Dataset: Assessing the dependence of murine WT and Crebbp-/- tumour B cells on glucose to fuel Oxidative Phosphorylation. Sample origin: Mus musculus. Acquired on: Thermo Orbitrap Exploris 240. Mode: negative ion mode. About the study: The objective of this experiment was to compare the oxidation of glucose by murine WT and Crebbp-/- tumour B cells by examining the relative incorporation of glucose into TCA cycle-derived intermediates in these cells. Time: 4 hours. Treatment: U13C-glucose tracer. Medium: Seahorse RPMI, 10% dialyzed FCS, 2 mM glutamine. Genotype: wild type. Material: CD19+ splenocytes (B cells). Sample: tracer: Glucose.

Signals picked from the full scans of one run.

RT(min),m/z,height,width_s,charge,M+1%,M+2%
8.42,232.956,1.1e5,10,-,-,-
8.42,100.934,1.1e5,5,-,-,-
8.42,196.903,1.1e5,16,-,-,-
8.42,320.988,9.2e4,4,-,-,-
8.42,125.965,8.1e4,6,-,-,-
8.42,384.972,5.4e4,15,-,-,-
8.42,144.976,4.3e4,7,-,-,-
8.42,287.990,3.4e4,9,-,-,-
8.42,72.993,3.4e4,172,-,-,-
8.44,71.014,1.9e5,154,-,-,-
8.44,265.068,1.5e5,7,-,-,-
8.44,290.060,9.5e4,9,-,-,-
8.44,133.027,9.3e4,13,-,-,-
8.44,251.989,7.2e4,12,-,-,-
8.44,458.043,6.8e4,7,-,-,-
8.44,289.026,5.6e4,8,-,-,-
8.44,461.096,4.9e4,12,-,-,-
8.44,635.035,3.5e4,6,-,-,-
8.45,436.052,4.9e5,7,1,18,12
8.45,442.069,4.7e5,7,1,18,8
8.45,498.137,3.1e5,9,1,16,7
8.45,303.015,3.1e5,10,1,14,9
8.45,458.034,2.2e5,8,-,-,-
8.45,303.023,1.9e5,9,1,14,15
8.45,132.034,1.8e5,8,-,-,-
8.45,464.051,1.1e5,7,-,-,-
8.45,554.206,9.5e4,11,-,-,-
8.45,514.102,9.4e4,9,1,30,-
8.45,669.121,9.4e4,7,1,27,-
8.45,236.004,9.0e4,10,-,-,-
8.45,480.016,8.5e4,9,-,-,-
8.45,591.072,8.0e4,6,-,-,-
8.45,647.140,7.7e4,7,-,-,-
8.45,709.226,6.6e4,9,-,-,-
8.45,169.986,5.7e4,17,-,-,-
8.45,675.139,5.5e4,7,-,-,-
8.45,613.053,5.4e4,7,-,-,-
8.45,132.036,4.1e4,13,-,-,-
8.45,525.069,4.1e4,9,-,-,-
8.45,313.981,4.0e4,11,-,-,-
8.47,309.032,3.2e5,10,1,13,-
8.47,520.119,1.5e5,11,1,28,-
8.47,653.158,7.3e4,8,-,-,-
8.47,409.969,5.5e4,10,-,-,-
8.47,597.089,4.9e4,6,-,-,-
8.47,463.077,3.7e4,11,-,-,-
8.47,198.992,3.3e4,14,-,-,-
8.47,159.030,3.3e4,145,-,-,-
8.48,154.012,3.9e5,10,1,8,-
8.48,324.997,1.7e5,11,1,14,-
8.50,331.014,1.1e5,11,-,-,-
8.50,181.014,5.0e4,50,-,-,-
8.50,325.006,3.5e4,11,-,-,-
8.51,272.883,6.5e5,4,-,-,-
8.51,187.988,3.3e5,16,-,-,-
8.51,305.995,3.0e5,20,1,9,8
8.51,194.005,2.1e5,11,-,-,-
8.51,327.977,4.0e4,14,-,-,-
8.53,383.973,2.7e5,17,-,-,-
8.53,365.100,2.1e5,13,1,15,-
8.53,227.980,1.5e5,12,-,-,-
8.53,343.056,8.1e4,8,-,-,-
8.53,261.956,3.6e4,10,-,-,-
8.55,129.019,4.8e5,43,-,-,-
8.55,334.126,1.9e5,8,1,13,-
8.55,259.976,7.6e4,9,-,-,-
8.55,321.074,5.0e4,7,-,-,-
8.55,80.917,4.3e4,47,-,-,-
8.55,395.930,3.9e4,9,-,-,-
8.55,381.065,3.7e4,12,-,-,-
8.55,576.188,3.5e4,9,-,-,-
8.55,189.077,3.3e4,34,-,-,-
8.56,293.952,5.7e4,15,-,-,-
8.58,154.947,5.7e5,5,-,-,-
8.58,337.898,3.7e4,29,-,-,-
8.58,412.074,3.7e4,35,-,-,-
8.61,76.970,4.9e5,119,-,-,-
8.61,78.919,4.4e4,42,-,-,-
8.61,382.995,3.6e4,27,-,-,-
8.62,470.009,4.2e4,29,-,-,-
8.64,298.914,8.3e4,28,-,-,-
8.64,366.035,4.4e4,26,-,-,-
8.64,442.962,3.4e4,26,-,-,-
8.66,76.970,4.9e5,28,-,-,-
8.66,95.980,2.5e5,145,-,-,-
8.66,96.977,1.7e5,91,-,-,-
8.66,336.898,1.5e5,28,-,-,-
8.66,286.912,7.2e4,25,-,-,-
8.66,171.006,4.8e4,9,-,-,-
8.66,293.891,3.8e4,23,-,-,-
8.67,192.911,2.8e5,4,-,-,-
8.67,273.883,2.3e5,4,-,-,-
8.67,350.860,2.3e5,4,-,-,-
8.67,208.935,1.6e5,27,-,-,-
8.67,196.903,1.2e5,4,-,-,-
8.67,274.881,8.0e4,8,-,-,-
8.67,210.932,7.2e4,25,-,-,-
8.67,196.905,5.6e4,7,-,-,-
8.67,80.012,4.7e4,35,-,-,-
8.67,563.081,3.6e4,8,-,-,-
8.67,487.100,3.4e4,10,-,-,-
8.69,166.015,3.0e5,9,1,6,-
8.69,117.929,1.0e5,4,-,-,-
8.69,358.880,5.4e4,25,-,-,-
8.69,288.909,3.6e4,21,-,-,-
8.70,173.958,4.6e5,26,-,-,-
8.70,233.924,1.5e5,25,-,-,-
8.70,122.025,1.4e5,11,-,-,-
8.70,276.932,1.4e5,30,-,-,-
8.70,100.986,1.3e5,39,-,-,-
8.70,377.142,1.1e5,29,-,-,-
8.70,355.098,6.3e4,27,-,-,-
8.70,558.065,5.7e4,9,-,-,-
8.70,311.902,5.3e4,25,-,-,-
8.70,134.973,4.6e4,25,-,-,-
8.72,310.902,2.4e5,24,-,-,-
8.72,234.921,9.7e4,25,-,-,-
8.72,229.083,5.9e4,8,-,-,-
8.72,292.016,3.8e4,25,-,-,-
8.73,156.943,1.8e5,30,-,-,-
8.75,117.929,1.3e5,4,-,-,-
8.75,323.029,1.1e5,14,-,-,-
8.75,134.047,6.8e4,27,-,-,-
8.75,580.258,5.0e4,38,-,-,-
8.75,234.932,3.6e4,24,-,-,-
8.75,411.958,3.5e4,21,-,-,-
8.75,228.915,3.3e4,25,-,-,-
8.77,328.045,6.2e4,11,-,-,-
8.77,253.050,4.0e4,8,-,-,-
8.77,320.895,3.6e4,27,-,-,-
8.78,90.971,4.6e5,57,-,-,-
8.78,292.891,1.8e5,25,-,-,-
8.78,155.947,9.5e4,26,-,-,-
8.78,122.968,9.5e4,28,-,-,-
8.78,266.038,8.0e4,29,-,-,-
8.78,312.899,3.9e4,23,-,-,-
8.80,174.955,3.1e5,26,-,-,-
8.80,222.915,1.8e5,26,-,-,-
8.80,313.931,1.5e5,28,-,-,-
8.80,258.921,1.1e5,30,-,-,-
8.80,174.962,7.4e4,25,-,-,-
8.80,371.966,5.2e4,21,-,-,-
8.80,284.053,4.2e4,33,-,-,-
8.80,166.957,3.6e4,29,-,-,-
8.80,140.978,3.6e4,28,-,-,-
8.80,364.984,3.6e4,27,-,-,-
8.80,204.913,3.5e4,26,-,-,-
8.81,634.077,7.7e4,8,-,-,-
8.81,118.051,6.3e4,35,-,-,-
8.81,302.534,4.6e4,7,-,-,-
8.81,639.093,4.1e4,6,-,-,-
8.81,633.073,3.4e4,8,-,-,-
8.83,147.030,6.5e5,10,1,8,-
8.83,612.095,3.7e5,8,1,16,14
8.83,606.074,3.4e5,8,1,21,13
8.83,239.017,2.7e5,8,-,-,-
8.83,343.063,1.7e5,30,-,-,-
8.83,406.902,9.7e4,27,1,19,-
8.83,628.056,8.7e4,8,-,-,-
8.83,411.090,8.6e4,34,-,-,-
8.83,609.084,6.4e4,8,-,-,-
8.83,260.999,5.4e4,9,-,-,-
8.83,335.902,4.1e4,26,-,-,-
8.84,611.091,1.6e5,8,-,-,-
8.84,235.954,1.5e5,31,-,-,-
8.84,617.111,1.3e5,9,-,-,-
8.84,193.014,3.7e4,83,-,-,-
8.84,650.039,3.7e4,8,-,-,-
8.84,305.544,3.4e4,9,-,-,-
8.84,184.968,3.4e4,28,-,-,-
8.86,273.883,2.9e5,4,-,-,-
8.86,350.860,2.5e5,5,-,-,-
8.86,196.903,1.2e5,8,-,-,-
8.86,370.869,6.4e4,24,-,-,-
8.88,238.889,3.5e4,25,-,-,-
8.89,250.037,1.1e5,27,-,-,-
8.89,162.960,8.9e4,27,-,-,-
8.89,272.019,8.9e4,28,-,-,-
8.89,290.029,7.1e4,26,-,-,-
8.89,188.939,5.8e4,26,-,-,-
8.89,261.016,5.5e4,8,-,-,-
8.89,164.939,5.0e4,24,-,-,-
8.89,220.936,4.7e4,28,-,-,-
8.89,256.891,4.5e4,26,-,-,-
8.89,288.058,3.4e4,27,-,-,-
8.91,206.047,2.8e5,28,-,-,-
8.91,239.034,2.4e5,7,-,-,-
8.91,117.929,1.7e5,4,-,-,-
8.91,123.946,9.4e4,7,-,-,-
8.91,312.011,9.1e4,25,-,-,-
8.91,262.907,8.1e4,24,-,-,-
8.91,114.934,7.6e4,7,-,-,-
8.91,196.936,4.7e4,24,-,-,-
8.92,240.022,8.6e4,29,-,-,-
8.92,228.932,7.7e4,25,-,-,-
8.92,328.925,6.4e4,29,-,-,-
8.92,83.025,5.6e4,7,-,-,-
8.92,190.919,4.3e4,26,-,-,-
8.92,170.102,3.8e4,34,-,-,-
8.94,469.986,4.0e4,7,-,-,-
